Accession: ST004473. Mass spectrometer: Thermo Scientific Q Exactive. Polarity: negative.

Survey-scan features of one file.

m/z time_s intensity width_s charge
121.014 548 7.9e4 8 -
319.097 548 6.2e4 7 -
436.241 548 5.8e4 10 -
307.048 548 5.5e4 7 -
215.065 549 2.2e5 21 -
276.044 549 1.5e5 18 -
323.157 549 1.3e5 11 -
325.185 549 1.3e5 20 -
317.102 549 1.2e5 11 -
318.055 549 1.2e5 17 -
138.988 549 1.1e5 17 -
269.212 549 9.2e4 48 -
343.173 549 7.2e4 7 -
248.024 549 6.9e4 8 -
334.086 549 6.9e4 8 -
450.192 549 6.0e4 6 -
421.227 549 5.8e4 13 -
193.096 549 5.4e4 8 -
294.011 549 5.3e4 17 -
128.045 549 5.2e4 18 -
328.069 549 5.0e4 24 -
405.160 549 5.0e4 7 -
294.094 550 1.3e5 15 -
129.894 550 6.8e4 14 -
99.009 550 5.5e4 10 -
248.057 550 5.3e4 11 -
113.061 552 2.3e5 14 -
130.066 552 1.8e5 7 -
228.065 552 1.6e5 14 -
120.017 552 1.2e5 18 -
130.120 552 7.6e4 13 -
227.079 552 6.4e4 10 -
115.921 552 6.0e4 13 -
297.153 552 5.8e4 17 -
250.112 552 5.7e4 13 -
130.124 552 5.1e4 6 -
310.043 552 4.6e4 15 -
221.093 553 6.8e4 10 -
190.108 553 4.8e4 15 -
243.062 553 4.4e4 6 -
127.997 553 4.2e4 24 -
198.075 553 3.8e4 17 -
117.056 555 8.2e4 106 -
87.020 555 4.2e4 38 -
165.078 555 3.6e4 21 -
332.145 556 2.7e5 32 -
136.863 556 7.8e4 24 -
176.984 556 7.6e4 16 -
342.016 556 6.5e4 8 -
331.142 556 4.1e4 8 -
99.047 557 4.9e4 34 -
145.087 557 4.5e4 45 -
155.071 557 4.3e4 23 -
165.056 557 4.1e4 98 -
222.937 560 5.7e4 23 -
86.000 562 1.2e5 136 -
165.019 562 6.5e4 20 -
246.898 563 6.3e4 17 -
280.957 563 3.7e4 10 -
181.009 564 3.5e5 77 -
204.971 566 2.6e5 27 -
157.098 566 1.3e5 13 -
182.989 566 4.4e4 24 -
159.015 566 3.7e4 11 -
134.895 567 3.5e5 17 -
162.960 567 2.7e5 72 -
188.939 567 1.5e5 20 -
270.943 567 1.2e5 62 -
94.005 567 8.6e4 135 -
294.904 567 6.4e4 14 -
256.996 567 5.5e4 14 -
310.935 567 5.2e4 14 -
207.945 567 4.4e4 16 -
268.925 567 4.3e4 13 -
244.906 567 4.0e4 17 -
334.897 567 4.0e4 16 -
352.946 567 3.7e4 13 -
240.965 567 3.7e4 20 -
228.932 569 1.8e5 20 -
141.070 569 1.6e5 37 -
136.892 569 1.2e5 28 -
164.139 569 4.1e4 20 -
135.894 569 4.0e4 16 -
220.945 569 3.9e4 17 -
129.056 570 3.5e5 21 -
219.078 570 9.7e4 18 -
71.014 570 9.7e4 18 -
248.973 570 7.2e4 150 -
286.974 572 6.8e4 18 -
131.138 573 2.4e5 7 -
262.929 573 4.0e4 23 -
276.044 574 1.9e5 17 -
113.055 574 1.3e5 225 -
235.072 574 1.1e5 17 -
342.016 574 8.6e4 17 -
389.129 574 7.5e4 11 -
103.004 574 5.6e4 21 -
95.976 574 4.8e4 21 -
294.011 574 4.3e4 13 -
116.935 574 3.6e4 31 -
